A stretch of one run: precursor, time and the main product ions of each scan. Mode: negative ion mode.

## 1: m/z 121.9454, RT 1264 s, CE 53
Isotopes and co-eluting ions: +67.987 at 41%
strong (>30%): 61.9883 91.9905 94.0306
medium (5-30%): 66.0352 79.9820 89.9688

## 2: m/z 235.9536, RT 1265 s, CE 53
strong (>30%): 61.9883
medium (5-30%): 54.2057 79.7696 84.6939 91.9917 103.3037

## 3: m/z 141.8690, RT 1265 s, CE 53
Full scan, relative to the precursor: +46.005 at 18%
strong (>30%): 53.4663 76.3876 83.4271 91.9902 106.3154 108.8012 115.0920 120.7042 122.1998 137.3931

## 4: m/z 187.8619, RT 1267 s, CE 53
strong (>30%): 61.9884 141.8695 159.8800
medium (5-30%): 187.8619

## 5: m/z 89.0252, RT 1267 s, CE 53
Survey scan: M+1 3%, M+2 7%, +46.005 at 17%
strong (>30%): 89.0251
weak (<5%): 70.0298 71.0143 87.0092

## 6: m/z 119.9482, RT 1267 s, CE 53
strong (>30%): 61.9884
medium (5-30%): 62.8011 109.0254
weak (<5%): 65.5790 72.4638

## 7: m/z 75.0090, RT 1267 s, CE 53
strong (>30%): 75.0091
medium (5-30%): 69.4864

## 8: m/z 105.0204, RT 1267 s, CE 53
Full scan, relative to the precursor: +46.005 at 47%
strong (>30%): 59.0138
medium (5-30%): 50.0489 76.9668 81.0240 91.9910 105.0206

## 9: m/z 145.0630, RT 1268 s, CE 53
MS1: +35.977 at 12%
strong (>30%): 52.6282 55.6863 61.8360 63.8900 86.1590 98.0644 121.7896

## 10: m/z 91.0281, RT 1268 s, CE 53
strong (>30%): 53.3124 57.5890 58.5218 59.4574 59.5708 64.3672 64.9379 67.0710 68.5183 70.7740

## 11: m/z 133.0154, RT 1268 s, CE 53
strong (>30%): 68.9959 71.0142 91.9912
medium (5-30%): 62.0228 76.9261 79.9133 84.1115 131.0285

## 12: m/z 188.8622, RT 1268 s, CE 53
strong (>30%): 61.9884
medium (5-30%): 72.9849 80.0638 118.0092 124.8924 141.8689 142.8699

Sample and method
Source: Mus musculus
MS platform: Thermo Q Exactive Orbitrap
Treatment: vehicle (saline)
Time: 4 h after injection
Material: duodenum intestinal content
Sample: sample source: Intestinal content; treatment group: Vehicle; chromatography: HILIC; Merck SeQuant ZIC-HILIC (150 x 2.1 mm, 5 µm)
Data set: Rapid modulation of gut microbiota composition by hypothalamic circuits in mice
